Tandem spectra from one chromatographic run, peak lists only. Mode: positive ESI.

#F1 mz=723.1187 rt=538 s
107.085  6
117.088  8
144.076  7
175.131  6
177.106  8
210.033  7
242.056  7
327.107  8
333.229  8
345.205  6
367.195  8
367.687  6
377.158  6
389.249  7
396.221  7
459.290  7
477.293  7
487.326  6
579.358  7
584.377  6
590.882  6
611.342  8
668.082  8
693.462  6
708.154  7
720.462  8
720.959  27
721.086  17
721.469  50
723.119  100

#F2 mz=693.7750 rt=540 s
102.067  2
117.092  3
133.083  4
173.078  4
177.113  3
221.133  3
343.207  2
361.214  3
377.207  4
387.220  2
389.246  4
403.234  3
405.240  3
410.244  2
411.733  3
418.251  3
419.256  3
426.235  3
451.243  2
461.283  3
468.288  3
476.287  3
511.327  3
541.819  2
549.326  3
651.420  2
653.397  3
667.405  3
691.441  3
691.737  7
692.070  3
693.775  100

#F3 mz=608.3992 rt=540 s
117.089  59
133.085  29
144.074  25
175.129  48
234.171  20
305.150  23
331.203  42
349.175  36
360.203  26
374.214  19
388.231  18
389.242  28
390.249  29
391.224  31
407.219  39
418.238  39
439.780  21
447.287  69
447.755  19
467.302  22
477.294  21
491.312  21
505.324  46
525.353  18
534.326  31
534.821  27
563.360  56
564.371  20
581.335  19
586.369  25
592.371  27
593.881  18
603.386  18
605.375  36
605.710  100
606.387  33

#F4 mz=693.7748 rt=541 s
99.079  3
115.076  3
117.090  4
133.086  3
144.074  4
175.129  4
177.107  5
221.137  3
305.155  3
329.182  3
349.180  3
381.221  2
382.220  3
389.237  3
391.218  3
393.201  3
418.241  3
433.259  3
445.279  3
469.278  3
504.320  3
634.082  3
645.061  3
653.407  3
665.441  3
685.370  3
691.457  3
691.740  5
692.066  4
693.775  100

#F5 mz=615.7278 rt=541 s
87.043  7
115.070  4
117.091  4
157.120  5
175.132  3
313.198  5
329.236  14
330.243  5
335.214  5
337.228  14
338.229  5
373.213  4
388.213  4
389.240  8
390.239  4
393.202  4
447.274  5
448.298  4
467.274  4
475.776  4
476.276  5
506.340  3
509.274  4
526.327  4
534.318  4
534.818  4
563.359  4
567.321  4
612.464  4
615.725  100

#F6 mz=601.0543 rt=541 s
115.075  6
117.087  10
133.081  6
175.130  6
177.113  7
197.111  4
255.154  5
303.170  5
305.154  6
307.226  4
317.198  5
329.227  4
349.173  7
388.257  4
389.249  6
396.230  4
419.251  5
425.244  5
433.267  5
438.297  4
439.768  5
447.281  5
477.258  4
479.272  4
505.326  6
506.324  5
512.816  6
523.313  6
524.312  5
563.372  7
598.361  5
601.052  100

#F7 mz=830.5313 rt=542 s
89.058  1
99.084  3
108.084  1
117.088  2
157.123  2
172.087  2
175.132  1
185.114  2
205.105  2
254.138  1
302.197  1
361.176  2
366.719  1
389.248  1
390.320  1
408.258  3
409.762  1
411.748  1
419.217  3
427.318  1
429.766  1
447.287  2
477.252  2
505.322  2
535.305  3
677.438  2
694.106  1
709.421  2
767.465  2
786.167  2
795.527  2
800.228  1
801.526  2
827.169  1
829.014  2
830.532  100

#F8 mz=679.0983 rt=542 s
87.042  2
103.036  3
115.072  2
117.088  5
133.085  4
157.119  2
338.194  2
347.197  2
374.223  3
381.229  2
381.723  2
405.235  2
410.254  3
436.254  2
454.274  2
461.775  2
491.311  2
520.299  2
551.335  3
563.362  2
607.348  2
611.365  2
624.068  2
637.405  2
658.049  3
667.416  3
676.071  2
676.423  3
676.928  2
677.069  8
677.392  5
677.456  2
679.097  100

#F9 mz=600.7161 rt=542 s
117.089  6
177.112  4
217.108  4
255.152  4
305.154  4
357.210  5
367.215  5
374.248  4
377.177  4
389.243  9
405.237  5
421.238  6
425.255  6
446.278  5
447.283  9
483.275  5
483.798  4
505.319  7
563.357  5
581.339  5
595.669  4
596.290  4
598.032  6
600.716  100

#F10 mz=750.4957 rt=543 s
99.078  1
103.073  1
117.090  1
133.085  1
140.077  1
144.076  1
157.098  1
157.119  2
175.128  2
233.172  2
371.228  1
375.220  1
389.240  2
433.268  2
448.291  1
462.763  1
498.304  1
505.323  1
511.318  1
527.307  2
545.346  1
577.331  1
596.009  1
621.405  1
665.433  1
672.394  1
687.767  1
708.450  1
746.785  3
747.127  3
747.465  3
747.796  1
748.136  1
748.766  2
748.995  1
750.495  100

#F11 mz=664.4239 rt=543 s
89.058  4
117.089  5
133.084  3
172.103  2
175.130  4
283.169  2
319.170  2
359.712  2
371.232  3
378.227  4
393.210  2
405.242  2
420.256  3
449.269  3
479.250  2
493.273  2
505.294  2
507.311  2
521.320  3
534.319  2
661.413  3
661.736  2
662.411  3
662.726  3
664.423  100

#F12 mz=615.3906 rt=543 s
103.035  9
108.084  11
161.074  7
329.238  22
331.207  7
343.217  8
349.173  11
351.712  7
352.195  7
364.217  8
366.288  8
393.751  7
395.240  16
417.234  7
433.242  9
447.270  25
448.292  12
451.249  10
505.312  11
509.284  9
534.330  10
536.073  8
563.362  10
567.324  9
567.875  7
571.349  8
613.689  10
615.389  100

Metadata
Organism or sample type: Mus musculus
MS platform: maXis
Treatment: drinking water only (control)
Method: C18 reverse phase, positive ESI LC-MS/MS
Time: day after treatment: d12
Material: feces
Treatment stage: Post-treatment
